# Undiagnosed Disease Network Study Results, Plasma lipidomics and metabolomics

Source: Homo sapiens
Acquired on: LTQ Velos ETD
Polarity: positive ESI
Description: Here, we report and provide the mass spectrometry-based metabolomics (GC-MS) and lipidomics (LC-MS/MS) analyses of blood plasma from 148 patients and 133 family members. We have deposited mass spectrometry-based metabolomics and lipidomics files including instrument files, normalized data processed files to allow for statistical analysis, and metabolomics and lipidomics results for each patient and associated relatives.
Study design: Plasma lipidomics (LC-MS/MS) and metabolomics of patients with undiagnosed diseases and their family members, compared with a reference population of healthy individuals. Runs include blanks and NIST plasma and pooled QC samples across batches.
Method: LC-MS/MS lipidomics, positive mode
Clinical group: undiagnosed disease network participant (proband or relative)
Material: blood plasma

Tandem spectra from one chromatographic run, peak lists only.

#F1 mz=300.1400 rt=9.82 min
<pre>
283.227(999),
282.170(679),
240.096(519),
265.314(276),
223.179(171),
125.022(127),
159.945(115),
264.188(110),
124.097(105),
226.256(105)
</pre>

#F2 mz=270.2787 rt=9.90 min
<pre>
228.165(999),
252.241(372),
253.294(126),
234.156(89),
102.054(78),
172.171(73),
199.965(60),
88.111(57),
235.796(50),
121.124(41)
</pre>

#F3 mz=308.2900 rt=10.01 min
<pre>
291.261(999),
273.248(409),
176.059(306),
218.264(206),
171.151(173),
129.029(121),
290.251(82),
252.160(54),
198.077(53),
207.190(38)
</pre>

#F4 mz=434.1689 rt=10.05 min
<pre>
385.063(999),
237.034(300),
417.068(179),
416.457(65),
415.345(15)
</pre>

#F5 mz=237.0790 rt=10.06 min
<pre>
219.002(999),
104.095(362),
179.098(150),
177.083(148),
149.013(141),
104.945(132),
201.143(122),
159.044(105),
191.153(99),
220.171(84)
</pre>

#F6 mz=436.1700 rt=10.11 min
<pre>
239.076(999),
237.079(818),
238.080(309),
163.061(148),
165.058(63),
181.070(32),
387.115(31),
313.094(29),
107.958(28),
427.252(27)
</pre>

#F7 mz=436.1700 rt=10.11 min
<pre>
387.019(999),
419.063(197),
239.012(169),
418.414(140),
236.960(94),
386.097(55),
238.048(51),
417.225(41),
385.144(20),
377.111(15)
</pre>

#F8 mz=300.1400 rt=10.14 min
<pre>
282.202(999),
283.158(775),
240.050(674),
265.033(287),
149.953(155),
167.032(150),
98.925(120),
125.115(120),
242.089(112),
254.191(110)
</pre>

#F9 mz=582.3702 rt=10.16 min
<pre>
431.168(999),
526.246(767),
375.131(487),
487.258(475),
470.250(101),
525.303(40),
486.574(35),
565.384(28),
564.425(25),
497.058(12)
</pre>

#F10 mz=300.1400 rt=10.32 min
<pre>
282.262(999),
283.208(707),
167.944(210),
179.039(173),
258.095(160),
216.052(147),
265.215(145),
214.876(128),
254.169(110),
245.052(98)
</pre>

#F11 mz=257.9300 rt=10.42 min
<pre>
240.757(999),
223.187(151),
180.113(134),
158.116(125),
138.118(120),
198.057(116),
173.022(109),
196.111(108),
225.153(102),
182.095(95)
</pre>

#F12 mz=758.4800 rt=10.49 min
<pre>
699.346(999),
702.376(150),
281.108(129),
740.044(110),
700.242(102),
503.079(102),
700.877(98),
673.260(70),
674.042(63),
701.764(52)
</pre>

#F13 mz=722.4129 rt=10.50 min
<pre>
532.232(999),
722.404(667),
533.260(128),
213.091(34),
705.469(13)
</pre>

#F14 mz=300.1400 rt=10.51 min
<pre>
283.252(999),
282.163(580),
266.054(284),
258.227(251),
137.969(222),
106.029(220),
123.081(209),
279.891(207),
169.130(196),
110.964(167)
</pre>

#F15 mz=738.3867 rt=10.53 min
<pre>
548.126(999),
721.345(104),
720.456(88),
418.427(87),
653.329(53),
702.222(50),
678.051(44),
703.353(40),
228.924(38),
640.977(38)
</pre>

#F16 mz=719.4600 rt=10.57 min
<pre>
184.073(999),
191.143(303),
371.163(246),
192.147(210),
185.078(103),
357.148(86),
385.177(73),
193.150(61),
301.142(55),
634.679(42)
</pre>

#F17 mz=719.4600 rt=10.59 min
<pre>
702.396(999),
646.339(268),
701.693(257),
645.435(145),
700.737(87),
191.103(84),
184.005(61),
589.335(57),
590.296(55),
192.160(44)
</pre>

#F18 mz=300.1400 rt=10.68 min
<pre>
283.158(999),
282.109(275),
240.169(272),
164.972(186),
253.207(178),
254.172(172),
168.035(140),
157.931(116),
264.097(100),
122.093(97)
</pre>

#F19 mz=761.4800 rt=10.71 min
<pre>
219.123(999),
744.403(120),
688.333(116),
743.672(85),
203.085(52),
687.664(47),
520.101(39),
632.289(31),
676.164(31),
576.244(28)
</pre>

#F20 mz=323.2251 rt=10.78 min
<pre>
305.179(999),
263.235(348),
235.164(218),
209.048(202),
281.129(201),
265.190(152),
287.201(144),
123.137(107),
193.143(102),
179.111(88)
</pre>

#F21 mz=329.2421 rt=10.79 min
<pre>
311.215(999),
255.145(545),
312.287(470),
268.253(415),
197.045(211),
183.056(196),
137.054(183),
283.154(153),
123.033(150),
181.111(128)
</pre>

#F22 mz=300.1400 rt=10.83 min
<pre>
283.136(999),
282.221(746),
241.097(492),
114.109(200),
237.123(190),
202.135(169),
142.186(145),
188.010(95),
257.018(71),
138.099(67)
</pre>

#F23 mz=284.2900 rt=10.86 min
<pre>
266.231(999),
267.214(806),
224.942(243),
248.222(229),
200.182(219),
116.112(191),
249.221(189),
123.081(180),
224.183(162),
241.940(147)
</pre>

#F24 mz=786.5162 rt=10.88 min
<pre>
184.073(999),
329.243(105),
343.130(55),
311.295(55),
754.703(44),
337.693(43),
316.252(42),
480.522(42),
317.749(41),
214.162(40)
</pre>

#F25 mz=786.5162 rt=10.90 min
<pre>
701.380(999),
729.303(737),
768.505(615),
769.416(584),
183.961(557),
728.503(449),
767.787(410),
705.436(386),
727.325(353),
730.298(349)
</pre>

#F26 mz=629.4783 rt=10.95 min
<pre>
629.480(999),
573.310(118),
123.042(18),
322.816(11),
583.388(11),
611.402(9),
195.097(8),
536.299(8),
554.429(7),
133.086(7)
</pre>

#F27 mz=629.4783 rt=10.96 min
<pre>
573.237(999),
611.415(522),
612.394(376),
574.222(270),
569.297(230),
544.220(181),
545.187(149),
499.221(104),
571.301(101),
337.302(95)
</pre>

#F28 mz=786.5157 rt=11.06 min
<pre>
184.073(999),
219.174(242),
350.171(233),
657.827(65),
742.594(54),
124.879(54),
657.038(52),
377.838(49),
112.952(45),
105.948(44)
</pre>

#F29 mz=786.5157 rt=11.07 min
<pre>
568.303(999),
350.152(790),
701.083(512),
769.547(345),
184.059(192),
702.038(169),
650.319(151),
768.650(136),
651.251(131),
728.669(110)
</pre>

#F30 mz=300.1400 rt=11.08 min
<pre>
282.198(999),
283.153(781),
168.040(446),
98.085(414),
127.042(336),
239.103(197),
200.107(187),
240.224(178),
270.121(148),
122.944(138)
</pre>
